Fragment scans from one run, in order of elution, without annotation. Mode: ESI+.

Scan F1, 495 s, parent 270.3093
- Dominant (50-100%): 85.0970, 97.0999

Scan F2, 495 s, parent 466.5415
- Major (20-50%): 179.1015, 393.2123, 407.2407, 133.0858, 224.0672, 405.3027, 225.0672, 299.0801
- Dominant (50-100%): 421.3625, 249.1393, 198.9672, 131.0715, 301.0687, 248.9511, 385.1736

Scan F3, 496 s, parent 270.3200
- Dominant (50-100%): 141.1640, 202.1529, 177.9711, 148.0829, 216.8496

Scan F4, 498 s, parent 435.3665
- Trace (0-5%): 267.9785, 85.1011, 185.1223, 393.3023, 417.3025, 433.0743, 215.0099, 433.2345, 198.9904, 373.2321, 197.0128, 229.1012, 299.0936, 419.7985, 397.8402
- Minor (5-20%): 433.3032, 416.2081, 215.0238, 116.9910, 216.9860, 211.1454, 216.0070, 210.9875, 229.0065, 213.0042, 267.1662, 322.0007
- Dominant (50-100%): 98.9849

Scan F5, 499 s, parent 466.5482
- Dominant (50-100%): 460.2009, 464.2901, 327.3066, 133.0972, 177.0892, 404.3131, 223.0598, 224.0653, 226.0426, 283.0441, 247.1705, 411.3023, 407.2093, 267.0169, 464.4870, 226.1515, 239.1507, 408.2296

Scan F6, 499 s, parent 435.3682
- Minor (5-20%): 178.9989, 281.1158, 95.0910, 393.3876, 179.9979, 260.0904, 152.0439, 250.0763, 196.0001, 90.9770, 177.1099, 197.0204, 235.1352, 278.1255, 311.1863, 305.0375, 433.3680, 164.9773
- Major (20-50%): 433.2947, 116.9968
- Dominant (50-100%): 98.9851

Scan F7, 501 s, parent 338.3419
- Trace (0-5%): 298.3094, 336.3260, 181.0809, 181.1517, 111.0834, 268.2631, 140.0690, 254.2522, 153.1248, 163.1468
- Minor (5-20%): 83.0838, 111.1169, 321.3094, 125.0987, 127.1348, 195.1785, 168.8508, 95.0849, 109.0303, 229.2208, 114.0888, 303.2995, 322.3255, 86.0606, 300.8764, 207.2152
- Dominant (50-100%): 338.3439

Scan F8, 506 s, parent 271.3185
- Minor (5-20%): 121.1000, 189.1152
- Dominant (50-100%): 271.3210

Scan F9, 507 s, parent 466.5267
- Trace (0-5%): 403.7426, 464.3112
- Minor (5-20%): 412.6808, 97.1031, 421.3289, 437.8275
- Dominant (50-100%): 466.5333

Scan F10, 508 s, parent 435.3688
- Trace (0-5%): 298.0940
- Minor (5-20%): 433.3147, 194.9963, 433.2968, 99.9848, 196.9723, 376.2559, 281.1144, 99.1180, 165.9839, 199.9850, 282.1028, 193.1487, 335.3154, 153.0060, 229.0089, 115.9666, 179.9795, 265.0604, 378.7551, 179.0041, 299.0900, 214.9828, 333.1781
- Dominant (50-100%): 98.9847

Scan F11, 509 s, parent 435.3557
- Trace (0-5%): 216.9993, 263.0944, 214.9890, 284.1034, 433.2596, 215.0125, 99.1172, 283.0826, 200.9945, 211.9904, 281.1009
- Minor (5-20%): 179.0054, 116.9951, 433.3041, 180.9867, 267.1684, 194.9926, 198.9978, 351.1754, 287.1694, 165.9917, 209.9151, 157.1275, 215.9871
- Dominant (50-100%): 98.9851

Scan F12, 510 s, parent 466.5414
- Major (20-50%): 152.0696, 141.1244, 421.3232, 433.3072, 464.4837, 328.2793, 389.3272, 450.3769
- Dominant (50-100%): 163.0839, 425.2838, 166.9793, 464.3067, 239.1577, 87.0407, 181.0536, 221.1045, 347.2355, 359.1739, 449.4266, 242.2918, 282.8260, 134.0929, 434.2682, 449.3350

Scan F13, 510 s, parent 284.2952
- Trace (0-5%): 167.0685, 116.1078, 147.1137, 248.9872, 84.0778, 172.8811, 223.8934, 83.0858, 116.0807, 259.8896, 241.8836, 249.8925
- Dominant (50-100%): 284.2964

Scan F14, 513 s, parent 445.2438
- Minor (5-20%): 400.2387, 226.1315, 399.2464, 156.1374, 443.1396, 320.7982, 385.2802, 253.0422, 401.2286, 409.2574, 388.4508, 183.1082, 329.1955, 391.1074
- Major (20-50%): 443.3269
- Dominant (50-100%): 445.2422

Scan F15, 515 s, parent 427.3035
- Minor (5-20%): 425.3424, 81.0689, 402.7615, 338.7635, 201.0700, 166.1191, 283.7870, 155.0879
- Dominant (50-100%): 427.3026

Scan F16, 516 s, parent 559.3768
- Major (20-50%): 87.0459, 339.1136, 195.1507, 242.8924, 537.3915, 187.1472, 515.3192, 143.0001, 173.1570, 225.0594, 196.1717, 456.7759, 127.1164, 544.4976, 134.8282, 401.2199, 284.8108, 357.1522, 290.8378, 260.9203, 384.7292, 433.2003, 502.4962, 538.5060, 556.0317, 475.2432
- Dominant (50-100%): 557.4390, 175.1360

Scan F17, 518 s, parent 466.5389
- Trace (0-5%): 239.1534, 225.0366, 251.1692, 203.1735, 270.9739, 209.1919, 285.0170, 167.0650, 227.0392, 264.2319, 283.1793, 326.9872, 300.0520, 452.0408, 143.0891, 357.8981, 167.1828, 402.0826
- Minor (5-20%): 299.0609, 89.0596
- Dominant (50-100%): 466.5339

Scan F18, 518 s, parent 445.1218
- Minor (5-20%): 378.7857, 445.1199, 283.1474, 360.0301, 399.2330, 147.0701, 185.1021, 226.0494, 324.9907, 387.2252, 341.0161
- Major (20-50%): 359.0266, 361.0396, 434.0659, 189.1721, 355.0498, 109.0373, 195.0446, 225.2235, 362.0327, 223.0642, 227.1371, 227.0185, 310.9921, 373.7704, 404.1167
- Dominant (50-100%): 443.3068, 429.0966

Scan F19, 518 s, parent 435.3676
- Trace (0-5%): 99.0822, 214.0126, 330.3189, 180.9818, 197.0133, 198.9613, 221.1353, 100.9875, 307.0724, 433.2045, 214.9918, 116.9947, 213.0045, 250.0799, 179.0000, 194.9933
- Minor (5-20%): 433.3059, 229.0045, 267.1747, 85.1036, 351.1848, 79.0555, 418.3638, 169.0331
- Dominant (50-100%): 98.9845

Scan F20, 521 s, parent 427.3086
- Trace (0-5%): 336.3277, 337.3278, 387.3516, 352.1657
- Minor (5-20%): 209.1259, 425.2849, 385.7368, 328.1274
- Dominant (50-100%): 427.3033

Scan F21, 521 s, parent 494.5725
- Dominant (50-100%): 142.1806, 214.1475, 141.0963, 210.2540, 382.2372, 235.0106, 117.0753, 201.1646, 267.1731

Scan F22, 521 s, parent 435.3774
- Trace (0-5%): 196.9774, 268.0847, 249.0180, 406.7644, 116.9958, 214.9836, 282.1075, 164.9823, 283.1591, 180.9861, 131.0396, 209.0145, 351.1874, 196.0032
- Minor (5-20%): 194.9940, 213.0082, 197.0115, 228.9986, 179.0026, 210.9914, 198.9968, 267.1756, 367.1857, 161.8990
- Major (20-50%): 433.2974
- Dominant (50-100%): 98.9846

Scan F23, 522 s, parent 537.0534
- Minor (5-20%): 299.3007, 215.1550, 328.0035, 475.3104, 273.1941, 266.2514, 355.0696, 233.1782, 238.8830, 372.1148, 535.3110, 254.2339, 458.2660, 299.0355, 203.1268, 316.1446, 520.5676, 483.1133, 81.0319, 310.3106, 311.2935, 175.1335, 284.2809
- Major (20-50%): 281.2972, 117.0914, 87.0475, 244.1667
- Dominant (50-100%): 282.2823

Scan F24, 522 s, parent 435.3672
- Trace (0-5%): 391.1597, 179.9990, 230.9828, 355.2662, 433.2356, 181.0030, 231.0134, 179.0052, 180.9812, 379.2375
- Minor (5-20%): 230.0018, 228.9961, 166.9798, 197.0130, 119.0866, 210.9937, 340.1808, 194.9949, 196.0046, 214.9857, 252.0769, 345.9954, 351.1795, 232.9960, 247.0073, 299.0815
- Major (20-50%): 433.2967
- Dominant (50-100%): 98.9834

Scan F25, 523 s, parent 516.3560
- Minor (5-20%): 93.0697, 461.2467, 306.8382, 308.0634, 283.2622
- Major (20-50%): 513.5092, 449.3909, 408.7607, 181.9492, 283.0388, 357.1824, 419.1915, 497.3707
- Dominant (50-100%): 516.3606, 190.9044

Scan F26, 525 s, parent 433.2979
- Trace (0-5%): 210.9941, 182.9949, 193.0818, 431.2758, 213.0127, 130.0751, 233.0439, 255.2306, 385.1073, 386.9270, 197.0204, 232.1225
- Minor (5-20%): 194.9996, 431.2370, 119.0843, 267.1733, 81.0316, 152.0738, 191.9119, 229.0091, 230.0028, 301.0847, 178.9922, 214.9869, 124.0850, 180.9817
- Major (20-50%): 433.2994
- Dominant (50-100%): 98.9852

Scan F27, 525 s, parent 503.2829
- Minor (5-20%): 501.3365, 144.1098, 458.2889, 501.3880, 121.1026, 147.0662, 347.0318, 367.2156, 459.2743, 205.1088, 424.6772, 286.8194, 284.8159, 477.4124
- Dominant (50-100%): 503.2870

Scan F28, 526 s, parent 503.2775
- Minor (5-20%): 458.2743, 501.3361, 182.9219, 501.2651, 165.1129, 119.0800, 325.2448, 133.0860, 500.9178, 147.1197, 330.0531, 140.9573
- Dominant (50-100%): 503.2811

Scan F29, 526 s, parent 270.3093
- Dominant (50-100%): 137.1342, 99.1147, 125.0221, 209.1178, 253.2121, 209.1866, 195.1642

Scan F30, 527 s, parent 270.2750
- Minor (5-20%): 85.1024, 242.1419, 107.0518, 226.2487, 244.9084
- Dominant (50-100%): 270.2773

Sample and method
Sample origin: Homo sapiens
Instrument: maXis
Study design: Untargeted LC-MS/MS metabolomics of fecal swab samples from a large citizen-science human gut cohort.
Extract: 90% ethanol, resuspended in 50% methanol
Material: feces
Project: AmericanGut3K dataset
Repository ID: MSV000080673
